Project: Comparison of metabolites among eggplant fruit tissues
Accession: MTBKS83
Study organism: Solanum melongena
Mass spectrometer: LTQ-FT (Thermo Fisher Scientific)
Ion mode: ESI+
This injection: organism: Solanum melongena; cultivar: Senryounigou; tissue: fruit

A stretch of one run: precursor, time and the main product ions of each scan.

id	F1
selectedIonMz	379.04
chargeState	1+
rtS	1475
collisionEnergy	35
# mass/charge|I(rel)
308.11|1
310.03|100
311.04|14
312.03|29

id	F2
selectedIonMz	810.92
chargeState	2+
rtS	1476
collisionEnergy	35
# mass/charge|I(rel)
666.11|17
667.14|5
680.16|51
681.00|15
722.71|13
728.12|7
736.63|100
737.62|23
788.11|17
793.07|8
793.85|5
994.60|4
1065.56|9
1164.63|23
1165.60|13
1166.70|4
1221.55|10
1222.62|7

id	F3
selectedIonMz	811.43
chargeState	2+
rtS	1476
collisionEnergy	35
# mass/charge|I(rel)
666.04|10
666.91|5
679.79|25
680.58|31
681.49|5
722.69|17
727.71|6
736.64|100
737.50|19
788.15|15
789.05|6
793.60|7
1065.53|9
1066.53|5
1164.62|19
1165.57|10
1221.65|10
1222.59|4

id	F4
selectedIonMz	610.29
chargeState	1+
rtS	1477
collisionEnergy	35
# mass/charge|I(rel)
195.12|15
236.27|8
365.34|15
366.28|6
368.21|16
395.41|5
396.41|7
397.28|94
398.30|25
399.37|3
434.24|4
436.22|15
448.23|100
449.29|24
450.27|4
577.33|24
578.40|8
591.33|5

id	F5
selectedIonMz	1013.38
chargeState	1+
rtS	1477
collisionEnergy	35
# mass/charge|I(rel)
427.06|5
549.53|4
585.15|6
611.15|10
629.19|14
687.19|5
703.12|6
703.76|7
717.12|3
757.15|4
759.23|4
767.27|10
785.30|100
803.08|43
819.52|11
821.07|16
975.29|4
977.11|5

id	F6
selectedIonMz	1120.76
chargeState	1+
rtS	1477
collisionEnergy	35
# mass/charge|I(rel)
486.31|9
570.85|8
648.42|9
665.34|26
666.39|82
667.41|11
834.35|8
893.34|25
950.43|9
1043.65|9
1044.46|43
1045.52|8
1084.51|32
1085.24|10
1085.88|18
1100.37|17
1101.91|40
1102.64|100

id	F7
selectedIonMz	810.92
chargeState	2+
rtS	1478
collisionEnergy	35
# mass/charge|I(rel)
666.19|18
680.10|100
681.00|26
722.46|21
723.10|14
727.75|10
736.36|96
737.12|100
738.08|12
788.18|27
994.70|9
1065.53|14
1066.49|9
1164.68|39
1165.68|14
1166.65|9
1221.55|20
1222.58|11

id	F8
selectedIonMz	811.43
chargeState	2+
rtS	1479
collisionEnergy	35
# mass/charge|I(rel)
665.85|6
666.64|9
679.81|26
680.55|32
681.57|5
722.62|14
736.65|100
737.47|16
738.07|7
787.97|11
788.65|11
793.16|6
794.13|6
1065.47|10
1164.55|17
1165.58|10
1221.56|8
1222.60|5

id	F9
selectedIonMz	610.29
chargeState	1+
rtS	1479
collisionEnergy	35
# mass/charge|I(rel)
192.15|3
195.09|15
224.24|3
236.31|9
365.27|13
366.29|5
368.20|11
397.23|100
398.29|20
436.30|13
437.28|3
448.26|91
449.32|21
450.37|5
577.43|21
578.40|7
591.43|4
592.46|3

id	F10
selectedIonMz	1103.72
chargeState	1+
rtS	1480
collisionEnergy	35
# mass/charge|I(rel)
339.29|5
485.34|13
486.31|9
607.33|10
632.24|5
647.39|24
648.43|10
665.33|100
666.31|40
667.33|7
834.31|7
892.40|16
893.49|6
1043.43|35
1044.52|22
1083.60|18
1084.66|11
1085.66|6

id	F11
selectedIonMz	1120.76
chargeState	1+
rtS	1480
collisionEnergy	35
# mass/charge|I(rel)
486.21|5
665.42|51
666.36|59
667.58|10
834.18|6
875.31|7
892.50|6
893.67|11
894.62|9
957.54|5
971.41|5
1043.59|18
1044.69|35
1084.62|30
1094.90|5
1101.67|30
1102.53|100
1103.66|17

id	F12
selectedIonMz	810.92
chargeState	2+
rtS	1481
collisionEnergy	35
# mass/charge|I(rel)
308.27|4
666.11|19
667.09|4
680.12|63
681.11|9
722.68|18
727.70|6
736.67|100
737.57|18
788.15|16
793.34|10
994.49|5
1065.51|8
1066.58|5
1164.66|21
1165.62|14
1221.67|11
1222.68|5

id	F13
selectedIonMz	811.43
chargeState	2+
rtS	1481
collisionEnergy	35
# mass/charge|I(rel)
666.09|18
680.08|61
681.11|10
722.45|8
723.07|11
727.67|6
736.65|100
737.64|21
787.96|12
788.60|8
793.58|9
994.56|7
1065.55|9
1066.57|5
1164.61|25
1165.63|14
1221.62|9
1222.66|6

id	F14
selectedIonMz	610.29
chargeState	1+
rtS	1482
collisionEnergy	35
# mass/charge|I(rel)
195.14|14
236.17|7
365.31|10
366.38|5
368.33|9
369.28|4
397.25|98
398.28|26
399.37|3
434.26|4
436.24|14
437.29|3
448.24|100
449.25|23
577.31|22
578.42|8
591.23|4
592.35|4

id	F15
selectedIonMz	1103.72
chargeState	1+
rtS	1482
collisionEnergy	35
# mass/charge|I(rel)
485.50|13
486.44|12
536.37|7
607.39|11
632.48|6
647.37|25
648.39|8
665.30|100
666.34|48
667.39|9
834.53|6
891.43|7
892.43|17
893.42|9
1043.53|41
1044.53|30
1083.59|28
1084.67|12

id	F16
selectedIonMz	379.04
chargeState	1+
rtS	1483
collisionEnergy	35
# mass/charge|I(rel)
310.03|100
311.05|13
312.03|29

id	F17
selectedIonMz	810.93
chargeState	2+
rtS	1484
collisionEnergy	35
# mass/charge|I(rel)
666.14|15
679.83|37
680.54|34
681.51|4
722.69|12
723.61|4
727.76|6
736.64|100
737.58|17
788.18|20
793.54|8
994.51|5
1065.54|6
1066.57|5
1164.61|18
1165.59|12
1221.63|7
1222.69|6

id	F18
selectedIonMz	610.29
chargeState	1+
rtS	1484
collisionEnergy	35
# mass/charge|I(rel)
174.23|4
195.20|15
236.21|9
365.27|11
366.42|5
368.29|9
369.24|3
396.34|5
397.29|100
398.35|24
434.27|5
436.35|12
437.36|3
448.23|94
449.23|22
577.32|27
578.39|9
593.34|3

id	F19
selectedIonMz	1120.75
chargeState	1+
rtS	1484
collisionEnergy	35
# mass/charge|I(rel)
502.82|4
647.54|9
665.43|40
666.37|41
859.38|5
890.09|7
892.34|7
893.33|13
904.70|7
960.71|5
971.59|7
1043.91|7
1044.64|45
1084.59|22
1090.84|6
1101.53|17
1102.47|100
1103.73|7

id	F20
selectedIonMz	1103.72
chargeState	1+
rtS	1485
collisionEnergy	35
# mass/charge|I(rel)
339.30|6
485.29|11
486.33|11
536.32|6
607.34|8
632.40|6
647.36|18
648.35|9
665.36|100
666.41|36
667.44|9
892.35|13
893.38|8
1043.40|31
1044.52|21
1045.55|7
1083.73|23
1084.73|12

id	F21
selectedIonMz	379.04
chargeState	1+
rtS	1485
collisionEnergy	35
# mass/charge|I(rel)
309.98|100
311.01|13
311.99|27

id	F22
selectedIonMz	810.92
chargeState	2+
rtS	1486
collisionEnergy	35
# mass/charge|I(rel)
666.17|32
680.12|91
681.02|22
722.40|24
723.17|12
727.58|11
736.35|100
737.09|97
787.88|22
788.67|18
793.13|13
794.03|10
1065.50|14
1164.60|32
1165.56|21
1166.49|9
1221.64|18
1222.72|9

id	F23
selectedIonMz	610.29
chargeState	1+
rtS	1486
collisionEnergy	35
# mass/charge|I(rel)
174.08|3
195.08|15
236.18|6
365.24|12
366.26|4
368.33|10
395.44|3
397.27|100
398.25|26
399.30|3
436.29|12
437.38|4
448.26|93
449.27|21
450.21|3
577.31|20
578.42|9
592.37|5

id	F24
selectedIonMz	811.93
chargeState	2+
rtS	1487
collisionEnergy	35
# mass/charge|I(rel)
665.99|8
666.73|6
680.15|50
681.09|9
722.69|14
728.11|5
736.65|100
737.63|19
788.15|17
788.97|7
793.57|8
994.48|5
1065.58|7
1164.57|15
1165.55|11
1166.62|4
1221.56|8
1222.59|5

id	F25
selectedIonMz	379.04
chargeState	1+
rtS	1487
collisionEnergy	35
# mass/charge|I(rel)
310.04|100
311.12|15
312.03|26

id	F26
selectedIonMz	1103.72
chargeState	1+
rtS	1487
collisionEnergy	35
# mass/charge|I(rel)
339.21|5
485.29|9
486.28|11
607.37|15
632.32|9
647.41|23
648.43|8
665.35|100
666.35|40
667.32|6
891.77|9
892.59|12
893.58|5
1043.42|33
1044.43|17
1045.61|8
1083.56|26
1084.63|11

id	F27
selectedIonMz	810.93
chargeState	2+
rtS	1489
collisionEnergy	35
# mass/charge|I(rel)
666.12|17
679.87|32
680.52|28
681.41|6
722.52|10
723.14|10
727.63|5
736.61|100
737.53|15
788.15|12
789.02|4
793.37|8
1065.49|7
1066.54|5
1164.60|19
1165.62|13
1221.69|9
1222.66|6

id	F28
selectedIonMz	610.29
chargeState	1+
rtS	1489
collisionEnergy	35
# mass/charge|I(rel)
195.09|16
224.21|3
236.18|10
365.19|13
366.33|5
368.36|10
396.57|10
397.30|100
398.31|24
399.48|3
436.25|11
448.29|100
449.29|27
450.37|4
577.33|27
578.31|10
591.45|5
592.40|3

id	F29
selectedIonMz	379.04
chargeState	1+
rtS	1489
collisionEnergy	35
# mass/charge|I(rel)
310.00|100
311.10|13
312.08|25

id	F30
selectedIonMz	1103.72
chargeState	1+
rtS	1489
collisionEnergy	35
# mass/charge|I(rel)
339.27|6
485.39|14
486.32|12
607.35|13
647.32|22
648.30|9
665.37|100
666.34|41
667.33|10
891.55|7
892.48|9
893.46|7
1043.45|36
1044.54|18
1045.56|8
1083.57|30
1084.57|15
1085.62|8

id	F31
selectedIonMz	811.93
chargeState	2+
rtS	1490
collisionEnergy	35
# mass/charge|I(rel)
665.90|9
666.61|15
680.12|88
681.11|19
722.44|9
723.11|16
736.39|89
737.11|100
738.09|12
788.14|22
789.09|8
793.20|12
794.21|10
1065.57|13
1164.58|26
1165.65|17
1221.63|9
1222.70|7

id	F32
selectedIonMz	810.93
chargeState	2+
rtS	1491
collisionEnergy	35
# mass/charge|I(rel)
666.09|23
680.12|97
681.14|20
722.43|14
723.17|15
727.69|9
736.37|94
737.11|100
788.14|34
789.20|7
792.81|7
793.68|12
994.51|10
1065.56|15
1164.55|30
1165.66|18
1221.64|11
1222.67|10

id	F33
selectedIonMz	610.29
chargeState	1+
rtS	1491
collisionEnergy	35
# mass/charge|I(rel)
174.25|3
195.13|15
224.17|4
236.19|6
365.26|14
366.38|6
368.29|12
396.55|9
397.30|97
398.29|22
399.37|4
436.22|14
437.38|3
448.23|100
449.23|22
450.34|5
577.33|22
578.36|9

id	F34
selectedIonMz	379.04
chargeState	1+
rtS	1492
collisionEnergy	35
# mass/charge|I(rel)
310.03|100
311.12|16
312.02|30

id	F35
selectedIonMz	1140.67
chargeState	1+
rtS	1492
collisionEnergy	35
# mass/charge|I(rel)
879.30|1
914.50|3
965.52|1
1010.66|5
1011.52|2
1030.05|1
1053.59|2
1054.71|3
1081.62|100
1082.60|48
1083.69|23
1084.78|5
1093.49|2
1111.86|1
1121.74|45
1122.71|17
1123.66|13
1124.38|1

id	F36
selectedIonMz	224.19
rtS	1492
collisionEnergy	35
# mass/charge|I(rel)
183.00|1
207.12|100
208.30|2

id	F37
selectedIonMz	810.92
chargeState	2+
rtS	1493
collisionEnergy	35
# mass/charge|I(rel)
666.04|17
680.11|58
681.04|7
722.84|12
727.62|7
736.63|100
737.60|19
788.24|13
792.75|3
793.71|5
994.47|4
1065.52|8
1066.56|5
1164.57|17
1165.65|10
1166.66|4
1221.65|6
1222.67|6

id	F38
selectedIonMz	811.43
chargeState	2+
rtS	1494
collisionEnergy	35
# mass/charge|I(rel)
665.82|11
666.78|10
679.86|35
680.59|34
722.71|16
728.12|5
736.67|100
737.59|24
788.13|17
792.92|4
793.71|7
994.50|5
1065.54|7
1066.53|5
1164.58|18
1165.62|11
1221.64|8
1222.68|5

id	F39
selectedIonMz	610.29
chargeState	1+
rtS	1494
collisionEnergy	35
# mass/charge|I(rel)
195.21|16
236.22|8
365.25|16
366.35|4
368.26|10
395.43|4
396.40|7
397.27|97
398.27|22
399.24|3
434.13|3
436.21|13
437.24|3
448.26|100
449.26|26
577.27|23
578.37|9
591.39|3

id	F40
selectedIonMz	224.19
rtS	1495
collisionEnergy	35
# mass/charge|I(rel)
182.99|1
207.16|100
208.27|2

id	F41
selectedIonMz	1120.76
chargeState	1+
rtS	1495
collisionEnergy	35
# mass/charge|I(rel)
665.30|29
666.31|48
839.67|4
859.28|5
860.33|6
874.35|5
892.58|7
893.44|10
941.07|5
995.10|4
1016.70|10
1043.12|5
1044.50|43
1084.12|16
1084.79|17
1101.56|25
1102.41|100
1103.45|7

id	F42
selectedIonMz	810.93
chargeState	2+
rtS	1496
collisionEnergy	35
# mass/charge|I(rel)
665.95|9
666.61|11
679.86|36
680.57|34
681.56|5
722.52|10
723.15|11
727.68|6
728.39|5
736.72|100
737.71|18
788.22|20
793.31|10
794.34|6
1065.64|9
1164.63|14
1165.65|10
1221.70|8

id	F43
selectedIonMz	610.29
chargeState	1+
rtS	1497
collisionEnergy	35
# mass/charge|I(rel)
195.07|14
236.26|6
365.22|12
366.29|5
368.16|13
369.33|3
397.19|100
398.28|19
399.47|3
434.31|4
436.28|12
437.24|3
448.27|89
449.28|20
450.37|4
577.40|22
578.38|6
592.32|4

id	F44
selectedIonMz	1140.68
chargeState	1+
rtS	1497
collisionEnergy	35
# mass/charge|I(rel)
879.50|3
946.35|1
992.64|1
1010.61|5
1012.60|1
1053.76|3
1055.14|4
1081.66|100
1082.63|60
1083.64|21
1084.72|7
1111.59|1
1112.61|3
1121.63|31
1122.67|19
1123.71|7
1124.84|4

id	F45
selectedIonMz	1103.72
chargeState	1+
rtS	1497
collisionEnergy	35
# mass/charge|I(rel)
339.29|8
485.36|15
486.28|13
607.41|12
647.34|18
648.41|6
665.38|100
666.36|29
667.32|7
834.45|7
859.38|5
891.80|6
892.55|9
1043.47|35
1044.53|23
1045.60|11
1083.66|20
1084.74|12

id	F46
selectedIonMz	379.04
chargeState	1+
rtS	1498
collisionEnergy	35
# mass/charge|I(rel)
310.03|100
311.13|13
312.03|26

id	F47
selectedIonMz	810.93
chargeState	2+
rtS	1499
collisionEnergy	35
# mass/charge|I(rel)
308.20|7
666.14|31
680.10|97
681.14|16
722.37|14
723.11|15
728.21|10
736.32|100
737.11|94
738.15|8
788.20|19
793.29|10
1065.57|13
1066.57|8
1164.60|29
1165.56|20
1221.63|16
1222.64|11

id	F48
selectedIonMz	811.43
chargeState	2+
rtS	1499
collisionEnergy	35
# mass/charge|I(rel)
666.10|13
667.09|5
680.12|63
681.05|11
722.75|15
727.75|5
736.67|100
737.61|20
788.16|18
789.13|4
793.75|7
794.64|4
994.48|5
1065.57|9
1164.63|19
1165.63|13
1221.62|8
1222.61|5

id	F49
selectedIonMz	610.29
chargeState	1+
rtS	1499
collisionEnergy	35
# mass/charge|I(rel)
174.19|3
195.05|14
236.29|6
365.23|10
366.22|4
368.30|11
395.68|3
397.26|100
398.26|21
434.29|3
436.31|12
437.34|4
448.29|97
449.26|21
450.33|3
577.31|22
578.39|9
591.34|3

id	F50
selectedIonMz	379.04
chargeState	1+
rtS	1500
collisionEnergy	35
# mass/charge|I(rel)
310.05|100
311.08|15
312.03|27

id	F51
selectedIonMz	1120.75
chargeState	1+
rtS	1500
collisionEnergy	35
# mass/charge|I(rel)
542.04|8
665.36|47
666.45|68
730.43|4
857.86|4
892.71|7
893.44|5
894.56|7
926.28|7
926.88|4
938.83|6
966.43|4
1044.33|77
1045.31|15
1084.94|22
1101.56|31
1102.53|100
1103.68|6

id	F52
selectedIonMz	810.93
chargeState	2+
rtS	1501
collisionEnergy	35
# mass/charge|I(rel)
666.13|36
680.13|100
681.05|21
722.61|28
723.50|9
736.35|88
737.07|86
738.20|7
788.11|33
793.09|10
794.06|11
994.59|7
1065.51|12
1164.57|28
1165.52|21
1166.64|7
1221.62|17
1222.58|9

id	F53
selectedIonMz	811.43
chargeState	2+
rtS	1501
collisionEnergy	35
# mass/charge|I(rel)
666.06|13
680.07|50
681.07|16
722.39|5
723.06|8
727.63|4
728.44|4
736.63|100
737.59|18
788.16|13
793.42|4
1065.51|8
1066.55|5
1164.55|18
1165.57|12
1166.57|4
1221.62|8
1222.67|5

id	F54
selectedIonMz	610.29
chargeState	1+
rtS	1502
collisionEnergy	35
# mass/charge|I(rel)
174.08|3
195.06|15
236.26|8
365.27|12
366.31|5
368.41|9
396.58|8
397.29|100
398.30|24
399.30|3
436.24|13
437.29|4
448.27|100
449.30|21
450.38|4
577.31|26
578.40|8
592.30|4

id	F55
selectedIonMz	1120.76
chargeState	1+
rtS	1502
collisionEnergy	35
# mass/charge|I(rel)
607.51|5
630.56|5
647.41|5
665.26|26
666.38|48
860.39|5
862.40|5
893.28|18
954.93|6
989.98|5
1043.65|7
1044.68|39
1045.64|5
1084.66|27
1085.50|14
1101.72|23
1102.53|100
1103.42|9

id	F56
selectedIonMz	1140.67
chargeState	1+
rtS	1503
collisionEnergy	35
# mass/charge|I(rel)
879.50|1
914.55|2
1010.52|3
1011.77|3
1053.84|3
1057.36|1
1071.52|1
1077.66|2
1081.64|100
1082.68|50
1083.60|31
1084.79|7
1111.76|3
1112.64|2
1121.64|38
1122.63|23
1123.77|9
1124.73|2

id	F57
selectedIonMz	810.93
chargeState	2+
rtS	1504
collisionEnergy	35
# mass/charge|I(rel)
665.92|18
666.67|21
671.55|5
680.10|87
681.08|15
722.50|12
736.38|79
737.11|100
788.11|24
789.12|9
793.64|12
994.61|7
1065.56|14
1066.54|9
1164.64|27
1165.60|14
1221.59|14
1222.49|7

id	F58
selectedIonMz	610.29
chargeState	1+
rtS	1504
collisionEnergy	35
# mass/charge|I(rel)
174.20|3
192.18|3
195.15|14
236.18|9
365.36|10
366.33|4
368.23|10
369.24|3
397.22|93
398.29|24
399.34|4
436.28|12
448.27|100
449.32|19
450.34|4
577.26|20
578.40|7
592.44|3

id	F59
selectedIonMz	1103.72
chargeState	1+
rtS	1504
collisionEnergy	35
# mass/charge|I(rel)
485.39|14
486.34|16
504.38|6
536.23|6
607.27|12
632.42|8
647.32|19
648.31|11
665.36|100
666.35|45
667.29|8
834.34|6
892.44|18
1043.41|36
1044.49|20
1045.48|9
1083.65|22
1084.58|12

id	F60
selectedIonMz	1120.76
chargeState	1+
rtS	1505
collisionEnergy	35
# mass/charge|I(rel)
570.49|14
648.37|8
665.39|23
666.46|44
798.53|5
859.39|3
892.81|9
921.78|3
954.97|2
1003.51|7
1011.86|3
1044.43|39
1045.53|6
1084.82|24
1088.56|5
1101.70|23
1102.52|100
1103.55|11

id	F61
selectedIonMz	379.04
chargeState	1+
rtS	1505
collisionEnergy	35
# mass/charge|I(rel)
310.04|100
311.05|15
312.01|30

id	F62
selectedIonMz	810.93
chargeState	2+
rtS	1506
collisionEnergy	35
# mass/charge|I(rel)
666.16|28
680.08|100
681.01|18
722.69|26
727.65|8
736.39|92
737.09|89
738.03|11
788.14|29
789.17|11
793.21|18
1065.51|15
1066.51|7
1164.62|30
1165.61|15
1166.51|7
1221.62|17
1222.78|10

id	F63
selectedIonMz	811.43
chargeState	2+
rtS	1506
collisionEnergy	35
# mass/charge|I(rel)
308.25|8
666.16|22
680.12|99
681.09|20
722.41|18
723.04|18
727.75|8
736.41|86
737.07|100
738.06|10
788.05|19
793.22|13
994.54|8
1065.52|15
1066.62|9
1164.58|28
1165.59|16
1221.56|11

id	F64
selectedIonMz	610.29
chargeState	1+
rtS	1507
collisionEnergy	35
# mass/charge|I(rel)
174.17|4
192.20|3
195.13|15
236.22|7
365.29|13
366.38|6
368.34|10
395.33|3
397.23|100
398.32|24
399.34|5
436.21|12
448.26|93
449.25|24
450.25|4
577.33|23
578.33|5
591.40|3

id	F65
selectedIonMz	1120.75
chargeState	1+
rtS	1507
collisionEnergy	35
# mass/charge|I(rel)
647.23|12
648.76|11
665.42|41
666.35|49
810.60|5
834.30|4
893.42|8
1043.80|7
1044.72|43
1045.64|5
1084.62|41
1085.79|13
1087.38|13
1088.66|5
1100.41|6
1101.48|31
1102.54|100
1103.69|6

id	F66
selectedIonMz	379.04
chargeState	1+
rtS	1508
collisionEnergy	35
# mass/charge|I(rel)
309.97|100
311.03|15
312.03|29

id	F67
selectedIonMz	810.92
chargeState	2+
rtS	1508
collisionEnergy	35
# mass/charge|I(rel)
666.03|14
666.67|9
680.15|59
681.15|11
722.69|19
727.91|8
736.64|100
737.57|20
787.83|11
788.55|10
793.61|7
994.54|5
1065.48|10
1066.42|5
1164.62|18
1165.57|13
1221.67|11
1222.67|6

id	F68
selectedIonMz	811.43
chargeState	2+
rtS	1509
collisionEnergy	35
# mass/charge|I(rel)
666.08|16
680.12|55
681.05|11
722.64|11
727.86|7
728.71|3
736.65|100
737.67|26
788.04|14
793.01|6
794.18|8
1065.55|8
1066.60|4
1164.57|18
1165.57|13
1166.67|4
1221.65|9
1222.57|6

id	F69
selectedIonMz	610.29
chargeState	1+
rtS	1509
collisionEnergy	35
# mass/charge|I(rel)
195.07|14
236.23|7
365.23|10
366.29|5
368.26|10
396.57|11
397.32|98
398.35|24
399.38|4
436.16|14
448.26|100
449.24|26
450.40|3
577.26|25
578.28|8
579.35|3
591.50|3
592.33|4

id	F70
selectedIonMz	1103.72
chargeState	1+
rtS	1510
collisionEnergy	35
# mass/charge|I(rel)
339.28|8
485.30|9
486.37|13
536.33|6
607.34|10
632.46|7
647.37|19
648.40|7
665.34|100
666.29|39
834.09|7
892.47|12
893.40|10
1043.46|30
1044.50|13
1045.46|6
1083.62|23
1084.63|11

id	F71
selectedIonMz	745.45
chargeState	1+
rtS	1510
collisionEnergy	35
# mass/charge|I(rel)
291.19|19
415.35|69
433.30|100
451.02|66
491.26|19
547.20|28
566.87|20
577.21|20
595.02|31
607.32|21
608.40|17
612.59|19
613.27|39
647.50|15
663.23|14
665.92|19
685.02|14
694.37|76

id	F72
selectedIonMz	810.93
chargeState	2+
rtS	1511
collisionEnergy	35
# mass/charge|I(rel)
665.88|10
666.58|12
679.82|37
680.52|31
681.49|5
722.65|13
736.63|100
737.46|18
788.18|18
793.67|7
994.55|4
1065.51|11
1066.72|5
1164.74|21
1165.69|8
1166.73|6
1221.64|8
1222.63|10

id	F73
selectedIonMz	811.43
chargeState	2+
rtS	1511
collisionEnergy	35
# mass/charge|I(rel)
666.10|18
679.80|43
680.53|40
681.51|6
722.71|15
723.69|4
727.97|8
736.64|100
737.57|32
788.22|15
793.66|8
994.53|5
1065.52|11
1066.56|4
1164.65|19
1165.62|9
1221.81|9
1222.75|5

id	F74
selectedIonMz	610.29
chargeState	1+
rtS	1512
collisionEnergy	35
# mass/charge|I(rel)
174.18|3
195.12|16
224.23|3
236.17|7
365.27|12
366.27|5
368.27|11
395.46|3
397.19|100
398.25|23
399.28|3
436.17|12
448.25|91
449.28|22
450.41|3
577.30|22
578.37|10
592.38|2
